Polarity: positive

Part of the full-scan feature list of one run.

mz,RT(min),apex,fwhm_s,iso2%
614.523,16.74,2.4e1,3,-
542.512,16.74,1.7e1,7,-
500.480,16.74,9.1e0,5,-
674.611,16.75,3.1e1,3,-
609.579,16.75,2.8e1,9,-
338.329,16.75,2.5e1,7,-
498.470,16.75,2.2e1,4,-
542.528,16.75,2.0e1,5,-
506.427,16.75,1.6e1,6,-
185.113,16.75,1.4e1,5,-
483.449,16.75,9.1e0,5,-
553.520,16.76,3.0e1,11,-
698.585,16.76,1.6e1,5,-
301.145,16.76,1.4e1,5,-
646.576,16.77,4.1e1,5,-
510.483,16.77,2.4e1,6,-
673.612,16.77,1.6e1,7,-
170.098,16.77,1.5e1,22,-
562.501,16.78,3.6e1,7,-
430.896,16.78,2.1e1,7,-
468.434,16.78,1.1e1,5,-
141.968,16.78,1.1e1,3,-
501.376,16.78,1.1e1,4,-
520.116,16.79,4.8e1,4,-
540.511,16.79,4.6e1,13,-
566.152,16.79,4.2e1,3,-
557.063,16.79,3.8e1,3,-
522.463,16.79,3.4e1,9,-
102.135,16.79,2.8e1,8,-
686.613,16.79,2.2e1,5,-
580.160,16.79,1.9e1,4,-
504.415,16.79,1.8e1,3,-
643.570,16.79,1.1e1,3,-
632.558,16.79,4.7e1,3,-
660.589,16.79,3.4e1,4,-
304.969,16.79,2.6e1,4,-
558.068,16.79,2.5e1,3,-
621.394,16.79,2.4e1,9,-
494.445,16.79,2.0e1,7,-
765.438,16.79,1.5e1,5,-
534.471,16.80,3.4e1,10,-
549.489,16.80,2.2e1,5,-
484.463,16.80,1.6e1,5,-
619.392,16.80,1.6e1,8,-
568.542,16.81,5.0e1,4,-
646.588,16.81,3.8e1,5,-
182.190,16.81,3.1e1,15,-
664.618,16.81,3.1e1,8,-
672.595,16.81,2.9e1,10,-
492.423,16.81,1.7e1,5,-
684.574,16.81,1.7e1,4,-
217.096,16.81,1.6e1,7,-
540.848,16.81,1.0e1,5,-
502.403,16.81,1.0e1,4,-
562.495,16.82,3.8e1,17,-
588.515,16.82,3.5e1,4,-
526.509,16.82,3.1e1,5,-
821.481,16.82,2.4e1,4,-
678.624,16.82,2.4e1,3,-
559.069,16.82,1.9e1,5,-
503.398,16.82,1.5e1,5,-
607.559,16.83,4.1e1,4,-
399.299,16.83,2.0e1,6,-
443.310,16.84,2.7e1,15,-
656.594,16.84,1.8e1,4,-
515.320,16.85,1.5e1,5,-
326.868,16.85,1.3e1,6,-
362.907,16.85,1.1e1,8,-
554.520,16.86,4.3e1,4,-
630.557,16.86,3.7e1,9,-
662.619,16.86,3.2e1,8,-
642.570,16.86,2.6e1,4,-
591.538,16.86,2.3e1,6,-
623.607,16.86,2.3e1,7,-
603.543,16.86,1.8e1,4,-
186.149,16.86,1.6e1,12,-
257.135,16.86,1.4e1,4,-
427.264,16.87,3.9e1,9,-
536.491,16.87,3.9e1,7,-
522.475,16.87,3.4e1,8,-
609.584,16.87,2.7e1,3,-
577.530,16.87,2.1e1,6,-
486.476,16.87,9.1e0,7,-
535.475,16.88,2.1e1,5,-
640.533,16.88,2.1e1,3,-
575.375,16.88,1.3e1,3,-
682.577,16.88,1.2e1,8,-
703.666,16.88,9.1e0,6,-
632.570,16.89,4.3e1,4,-
579.529,16.89,3.1e1,10,-
507.440,16.90,1.4e1,6,-
525.498,16.90,1.3e1,5,-
568.546,16.90,4.6e1,3,-
526.493,16.90,3.1e1,5,-
658.581,16.90,3.0e1,6,-
600.513,16.90,2.2e1,13,-
301.133,16.90,1.4e1,5,-
508.899,16.90,9.1e0,7,-
184.981,16.90,6.1e0,4,-
674.605,16.91,3.4e1,8,-
484.460,16.91,1.2e1,5,-
576.515,16.92,4.2e1,9,-
672.606,16.92,3.1e1,9,-
678.621,16.92,2.5e1,5,-
583.574,16.92,2.4e1,6,-
698.618,16.92,2.3e1,3,-
304.968,16.92,2.2e1,5,-
694.683,16.92,1.6e1,5,-
704.655,16.92,1.3e1,3,-
550.507,16.93,4.5e1,6,-
391.265,16.93,3.2e1,12,-
548.486,16.93,3.2e1,6,-
536.485,16.93,3.0e1,4,-
549.480,16.93,2.7e1,5,-
684.592,16.93,1.6e1,4,-
645.580,16.93,1.6e1,5,-
652.621,16.94,2.8e1,4,-
648.593,16.95,4.1e1,6,-
614.518,16.95,3.3e1,5,-
508.458,16.95,2.9e1,4,-
391.271,16.95,2.7e1,5,-
643.571,16.95,1.6e1,5,-
630.559,16.96,3.5e1,5,-
565.515,16.96,3.0e1,6,-
624.583,16.96,2.9e1,5,-
572.484,16.96,2.5e1,5,-
549.488,16.96,1.8e1,6,-
550.497,16.96,4.8e1,4,-
648.607,16.96,4.0e1,4,-
574.497,16.96,2.8e1,4,-
555.528,16.96,2.2e1,3,-
265.962,16.97,5.0e1,4,-
588.514,16.97,3.8e1,5,-
677.474,16.97,1.2e1,5,-
393.286,16.98,2.5e1,5,-
556.524,16.98,1.8e1,4,-
504.429,16.98,1.5e1,4,-
528.523,16.98,1.3e1,4,-
470.438,16.98,9.1e0,5,-
637.610,16.99,2.3e1,3,-
103.964,17.00,1.9e1,14,-
745.672,17.00,8.3e0,5,-
543.407,17.01,1.1e1,5,-
955.533,17.01,4.7e1,4,-
672.593,17.01,3.2e1,6,-
535.456,17.01,2.4e1,9,-
962.485,17.01,2.2e1,7,-
1028.480,17.01,1.8e1,5,-
623.585,17.02,4.8e1,22,-
853.405,17.02,3.9e1,4,-
619.552,17.02,2.9e1,7,-
616.538,17.03,5.0e1,9,-
510.473,17.03,3.7e1,5,-
560.484,17.03,3.6e1,7,-
628.534,17.03,3.6e1,5,-
526.498,17.03,3.5e1,2,-
652.631,17.03,3.4e1,4,-
129.993,17.03,3.4e1,13,-
595.563,17.03,3.2e1,5,-
553.521,17.03,2.7e1,3,-
304.965,17.03,2.3e1,5,-
668.566,17.03,2.2e1,3,-
854.388,17.03,1.9e1,5,-
700.606,17.03,1.6e1,3,-
149.024,17.03,1.3e1,6,-
562.506,17.04,4.9e1,6,-
638.607,17.04,3.8e1,15,-
658.568,17.04,3.7e1,8,-
508.451,17.04,3.3e1,9,-
563.514,17.04,3.1e1,9,-
539.501,17.04,2.8e1,5,-
928.500,17.04,1.7e1,6,-
638.622,17.05,4.6e1,6,-
674.609,17.05,3.9e1,7,-
581.542,17.05,3.4e1,5,-
469.900,17.05,2.3e1,8,-
494.443,17.05,2.3e1,5,-
643.563,17.05,2.1e1,4,-
559.346,17.05,1.8e1,3,-
687.618,17.05,1.6e1,3,-
197.976,17.05,1.6e1,6,-
315.166,17.05,1.3e1,3,-
530.801,17.05,8.1e0,5,-
662.608,17.06,4.9e1,5,-
273.157,17.06,4.6e1,7,-
658.587,17.06,4.0e1,5,-
644.563,17.06,3.8e1,6,-
934.454,17.06,3.5e1,4,-
511.474,17.06,1.8e1,5,-
554.532,17.06,4.2e1,9,-
690.649,17.06,3.5e1,6,-
546.476,17.06,3.3e1,7,-
512.482,17.06,3.0e1,7,-
665.633,17.06,2.7e1,4,-
549.492,17.06,2.3e1,4,-
602.519,17.07,4.0e1,8,-
536.477,17.07,3.9e1,7,-
508.461,17.07,3.1e1,4,-
531.371,17.07,3.0e1,5,-
715.164,17.07,1.7e1,5,-
